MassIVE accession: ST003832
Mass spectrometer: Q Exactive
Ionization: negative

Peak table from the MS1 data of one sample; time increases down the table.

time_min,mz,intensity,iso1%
16.92,90.972,5.6e4,-
16.95,250.948,1.1e5,-
17.00,76.970,1.6e5,-
17.08,101.025,4.3e5,-
17.15,328.926,1.4e5,-
17.21,117.020,5.7e5,-
17.21,99.009,4.8e5,-
17.21,128.036,3.5e5,-
17.21,96.970,2.0e5,-
17.21,88.004,1.5e5,-
17.33,89.025,6.2e5,-
17.44,128.036,3.3e5,-
17.44,127.004,1.1e5,-
17.44,142.999,6.3e4,-
17.62,154.960,5.3e4,-
17.65,89.025,6.0e5,-
17.65,117.020,5.2e5,-
17.67,101.025,4.3e5,-
17.75,172.958,6.4e5,-
17.75,128.036,3.4e5,-
17.75,76.970,1.5e5,-
17.75,142.999,6.1e4,-
17.77,117.020,5.1e5,-
17.80,254.920,7.5e4,-
17.93,354.880,5.1e4,-
17.96,94.993,1.7e5,-
17.96,204.914,7.7e4,-
17.96,272.884,6.9e4,-
17.98,100.986,1.7e5,-
18.01,194.906,3.5e5,-
18.01,180.959,1.1e5,-
18.03,162.961,4.4e5,-
18.03,246.930,9.1e4,-
18.03,310.878,6.2e4,-
18.03,195.906,5.2e4,-
18.03,312.903,4.8e4,-
18.06,244.906,6.7e4,-
18.08,350.871,4.6e4,-
18.08,352.895,4.6e4,-
18.11,303.904,5.8e4,-
18.14,116.929,3.8e5,-
18.14,356.886,5.7e4,28
18.16,462.850,4.7e4,-
18.16,101.025,4.7e5,-
18.16,88.004,1.3e5,-
18.16,117.929,4.8e4,-
18.19,111.009,4.4e5,-
18.19,128.036,3.4e5,-
18.19,74.025,2.2e5,-
18.19,80.965,9.8e4,-
18.19,852.723,5.5e4,-
18.19,746.753,5.2e4,-
18.21,99.009,5.2e5,-
18.21,123.902,6.8e4,-
18.24,82.975,2.7e5,-
18.24,767.754,1.0e5,-
18.24,838.399,8.9e4,-
18.24,966.019,6.9e4,-
18.24,878.715,4.8e4,-
18.26,873.720,7.8e4,-
18.26,895.708,6.3e4,-
18.26,790.079,6.1e4,-
18.26,232.925,6.1e4,-
18.29,228.951,5.0e4,-
18.31,129.020,6.2e5,-
18.31,188.930,1.8e5,-
18.31,200.958,9.7e4,-
18.31,79.865,5.9e4,-
18.31,70.313,5.1e4,-
18.34,295.041,1.2e5,-
18.34,294.882,8.7e4,-
18.34,140.934,8.3e4,-
18.34,246.930,7.4e4,-
18.34,227.924,6.8e4,-
18.34,416.843,4.5e4,-
18.36,162.966,2.9e5,-
18.36,79.865,1.9e5,-
18.36,122.931,1.6e5,-
18.36,188.871,1.5e5,-
18.36,95.980,1.4e5,-
18.36,294.769,1.2e5,-
18.36,706.785,9.9e4,-
18.36,182.989,9.2e4,-
18.36,400.655,8.9e4,-
18.36,334.734,8.8e4,-
18.36,205.974,7.8e4,-
18.36,547.326,6.8e4,-
18.38,438.867,6.4e4,-
18.39,150.963,2.2e5,-
18.39,103.413,1.1e5,-
18.39,146.987,1.0e5,-
18.39,354.860,7.6e4,-
18.39,87.974,6.2e4,-
18.39,121.959,5.6e4,-
18.39,571.823,5.3e4,-
18.41,574.822,9.3e4,-
18.41,412.888,5.9e4,-
18.41,162.967,4.5e5,-
18.41,228.944,4.5e5,-
18.41,296.920,3.7e5,-
18.41,768.088,2.9e5,-
18.41,228.844,2.1e5,-
18.41,228.915,2.0e5,-
18.41,334.740,1.3e5,-
18.41,294.775,1.3e5,-
18.41,306.922,1.2e5,-
18.41,746.757,9.0e4,-
18.41,272.947,6.1e4,-
18.41,694.765,5.9e4,-
18.41,507.335,5.7e4,-
18.43,334.924,7.9e4,-
18.44,228.920,5.3e5,-
18.44,190.956,4.6e5,-
18.44,826.736,4.6e5,-
18.44,185.977,4.3e5,-
18.44,188.931,3.2e5,-
18.44,123.004,2.2e5,-
18.44,813.739,2.2e5,-
18.44,315.403,2.1e5,-
18.44,866.725,2.0e5,-
18.44,228.948,1.9e5,-
18.44,420.865,1.7e5,-
18.44,720.771,1.7e5,-
18.44,454.853,1.6e5,-
18.44,347.865,1.6e5,-
18.44,139.001,1.2e5,-
18.44,188.873,1.2e5,-
18.44,661.451,1.2e5,-
18.44,336.891,1.1e5,-
18.44,294.927,1.0e5,-
18.44,284.959,9.7e4,-
18.44,268.910,8.8e4,-
18.44,646.792,8.5e4,-
18.44,161.952,7.3e4,-
18.44,233.155,5.8e4,-
18.45,392.856,1.6e5,-
18.45,440.893,1.1e5,-
18.45,288.888,9.0e4,-
18.45,394.853,7.3e4,-
18.46,295.406,6.5e5,-
18.46,256.927,6.2e5,-
18.46,162.953,5.1e5,-
18.46,123.971,4.2e5,-
18.46,334.876,3.8e5,-
18.46,878.216,3.2e5,109
18.46,548.830,3.1e5,-
18.46,180.927,3.0e5,-
18.46,580.815,3.0e5,-
18.46,966.020,2.8e5,-
18.46,803.074,2.8e5,-
18.46,951.196,2.1e5,-
18.46,895.708,1.9e5,-
18.46,364.881,1.5e5,-
18.46,82.087,1.5e5,-
18.46,400.905,1.4e5,-
18.46,375.924,1.3e5,-
18.46,350.931,1.2e5,-
18.46,81.991,1.1e5,-
18.46,694.805,1.0e5,-
18.46,188.956,9.7e4,-
18.46,498.820,9.5e4,-
18.46,655.794,9.4e4,-
18.46,383.890,8.8e4,-
18.46,294.877,8.4e4,-
18.46,93.861,8.3e4,-
18.46,697.444,7.9e4,-
18.46,561.322,7.6e4,-
18.46,507.135,7.3e4,-
18.46,72.535,6.8e4,-
18.46,613.202,5.4e4,-
18.48,124.972,3.8e5,-
18.48,706.785,2.5e5,-
18.48,860.388,2.5e5,-
18.48,162.907,2.5e5,-
18.48,103.414,2.1e5,-
18.48,73.978,2.0e5,-
18.48,294.882,1.8e5,-
18.48,91.638,1.6e5,-
18.48,70.313,1.5e5,-
18.48,367.859,1.4e5,-
18.48,387.880,1.2e5,-
18.48,367.701,6.1e4,-
18.48,367.692,5.6e4,-
18.50,343.898,3.9e5,-
18.50,286.891,2.7e5,-
18.50,227.948,2.6e5,-
18.50,673.800,2.4e5,-
18.50,620.816,2.1e5,-
18.50,505.849,1.7e5,-
18.50,527.331,1.6e5,-
18.50,628.832,1.6e5,-
18.50,600.818,1.4e5,-
18.50,449.862,1.3e5,-
18.50,481.888,1.1e5,-
18.51,399.885,6.2e5,-
18.51,522.864,5.2e5,-
18.51,696.776,5.1e5,-
18.51,408.884,4.4e5,-
18.51,309.952,3.6e5,-
18.51,246.898,3.6e5,-
18.51,707.775,3.6e5,-
18.51,163.015,3.6e5,-
18.51,99.007,3.4e5,-
18.51,378.887,3.3e5,-
18.51,588.837,3.3e5,-
18.51,692.787,3.2e5,-
18.51,749.768,2.9e5,-
18.51,191.951,2.8e5,-
18.51,402.885,2.6e5,-
18.51,601.807,2.3e5,-
18.51,468.856,2.2e5,-
18.51,352.863,2.2e5,-
18.51,590.817,2.2e5,-
18.51,356.905,1.7e5,-
18.51,817.403,1.7e5,-
18.51,812.749,1.7e5,-
18.51,655.292,1.6e5,-
18.51,469.851,1.6e5,-
18.51,972.691,1.5e5,-
18.51,400.664,1.3e5,-
18.51,100.219,1.2e5,-
18.51,87.974,1.1e5,-
18.51,83.726,9.6e4,-
18.51,540.821,7.9e4,-
18.51,456.896,6.0e4,-
18.51,392.940,4.9e4,-
18.53,401.080,2.1e5,-
18.53,441.106,8.2e4,-
18.53,171.961,6.6e5,-
18.53,190.944,6.2e5,-
18.53,560.318,5.8e5,76
18.53,91.640,5.1e5,-
18.53,580.314,4.0e5,-
18.53,465.857,3.3e5,-
18.53,297.915,3.1e5,-
18.53,362.892,2.9e5,-
18.53,147.963,2.9e5,-
18.53,335.399,2.5e5,-
18.53,931.196,2.4e5,-
18.53,454.353,2.3e5,-
18.53,726.781,2.2e5,-
18.53,984.181,2.0e5,-
18.53,76.200,2.0e5,-
18.53,648.121,1.8e5,-
18.53,231.943,1.6e5,-
18.53,458.828,1.5e5,-
18.53,271.938,1.5e5,-
18.53,315.903,1.1e5,-
18.53,586.820,9.5e4,-
18.53,395.897,8.5e4,-
18.53,262.920,5.4e4,-
18.55,440.836,1.1e5,-
18.55,417.904,9.9e4,-
18.55,400.826,7.4e4,-
18.56,739.764,5.6e5,-
18.56,228.923,5.2e5,-
18.56,895.375,4.7e5,-
18.56,772.752,4.6e5,-
18.56,789.744,4.2e5,-
18.56,944.029,4.0e5,-
18.56,898.212,3.9e5,-
18.56,732.430,3.5e5,-
18.56,767.753,2.5e5,-
18.56,228.917,2.4e5,-
18.56,732.764,2.3e5,-
18.56,134.973,2.1e5,-
18.56,697.109,2.1e5,-
18.56,754.757,1.7e5,-
18.56,355.903,1.5e5,-
18.56,874.054,1.4e5,-
18.56,97.527,7.4e4,-
18.56,626.814,6.9e4,-
18.56,440.611,6.3e4,-
18.56,523.868,5.7e4,-
18.58,845.231,3.8e5,-
18.58,165.974,3.3e5,-
18.58,100.002,2.7e5,-
18.58,683.779,2.6e5,66
18.58,979.349,2.2e5,-
18.58,225.969,1.6e5,-
18.58,85.752,1.5e5,-
18.58,334.870,1.4e5,-
18.58,402.373,1.4e5,-
18.58,151.958,1.2e5,-
18.58,654.303,9.1e4,-
18.60,547.828,6.6e5,-
18.60,792.247,6.5e5,64
18.60,873.385,5.6e5,-
18.60,228.944,4.2e5,-
18.60,203.987,3.8e5,-
18.60,257.922,3.2e5,-
18.60,363.887,3.1e5,-
18.60,403.879,2.8e5,-
18.60,932.699,2.7e5,-
18.60,270.929,2.6e5,-
18.60,400.891,2.5e5,-
18.60,334.914,2.3e5,-
18.60,82.087,1.7e5,-
18.60,163.994,1.7e5,-
18.60,483.875,1.2e5,-
18.60,612.852,1.2e5,-
18.60,574.823,1.0e5,-
18.60,478.858,8.3e4,-
18.60,390.924,7.1e4,-
18.63,825.232,6.3e5,-
18.63,825.065,4.3e5,-
18.63,228.840,3.5e5,-
18.63,237.933,3.5e5,-
18.63,754.424,3.3e5,-
18.63,866.725,3.1e5,-
18.63,567.832,3.0e5,-
18.63,388.888,2.7e5,-
18.63,188.871,2.4e5,-
18.63,790.078,2.2e5,-
18.63,122.932,2.2e5,-
18.63,244.964,2.2e5,-
18.63,294.770,2.1e5,-
18.63,156.955,2.0e5,-
18.63,400.653,1.7e5,-
18.63,489.854,1.7e5,-
18.63,334.734,1.5e5,-
18.63,951.696,1.5e5,-
18.63,527.831,1.4e5,-
18.63,369.387,1.4e5,73
18.63,509.842,1.3e5,-
18.63,73.728,1.0e5,-
18.63,417.863,9.3e4,-
18.63,248.895,9.0e4,-
18.63,485.855,8.9e4,-
18.63,614.305,8.7e4,-
18.63,161.952,8.5e4,-
18.63,347.715,8.1e4,-
18.63,337.905,6.9e4,-
18.65,229.027,2.2e5,-
18.65,840.764,1.3e5,-
18.65,401.087,1.1e5,-
18.65,228.835,9.7e4,-
18.65,83.726,9.3e4,-
18.65,335.064,8.6e4,-
18.65,645.294,8.0e4,-
18.65,293.177,5.6e4,-
18.67,295.042,1.1e5,-
18.67,412.888,6.2e4,-
18.68,162.905,3.5e5,-
18.68,838.399,3.0e5,-
18.68,732.430,1.4e5,-
18.68,83.014,1.1e5,-
18.68,354.893,9.1e4,-
18.68,246.930,8.7e4,-
18.68,441.112,6.0e4,-
18.68,269.044,5.6e4,-
18.70,354.860,7.6e4,-
18.70,268.910,7.2e4,-
18.70,268.808,6.6e4,-
18.73,229.025,2.6e5,-
18.73,898.212,2.4e5,-
18.73,122.972,2.3e5,-
18.73,123.004,1.8e5,-
18.73,295.040,1.7e5,-
18.73,146.987,1.3e5,-
18.73,228.844,1.2e5,-
18.73,335.061,1.1e5,-
18.73,401.082,1.1e5,-
18.73,101.013,7.9e4,-
18.73,400.664,7.0e4,-
18.73,334.740,6.6e4,-
18.73,507.335,6.4e4,-
18.73,443.870,4.6e4,-
18.74,417.863,5.8e4,-
18.75,188.931,2.8e5,-
18.75,168.962,2.3e5,-
18.75,813.740,1.6e5,-
18.75,122.973,1.6e5,-
18.75,123.004,1.3e5,-
18.75,420.865,9.8e4,-
18.75,162.939,6.6e4,-
18.75,409.868,5.8e4,-
18.75,440.621,4.9e4,-
18.77,162.954,4.3e5,-
18.77,122.932,1.7e5,-
18.77,754.757,1.0e5,-
18.77,294.772,1.0e5,-
18.77,400.658,9.9e4,-
18.77,438.867,4.7e4,-
18.80,372.895,9.7e4,-
18.80,205.974,9.4e4,-
18.80,154.948,8.5e4,-
18.80,232.925,5.1e4,-
18.82,860.388,9.9e4,-
18.82,182.989,8.8e4,-
18.82,335.055,5.2e4,-
18.82,134.986,5.1e4,-
18.82,114.936,5.0e4,-
18.85,162.903,1.1e5,-
18.85,85.986,8.0e4,-
18.85,151.958,6.4e4,-
18.85,386.882,5.3e4,-
18.85,838.734,5.3e4,-
18.85,400.651,5.0e4,-
18.85,294.766,4.8e4,-
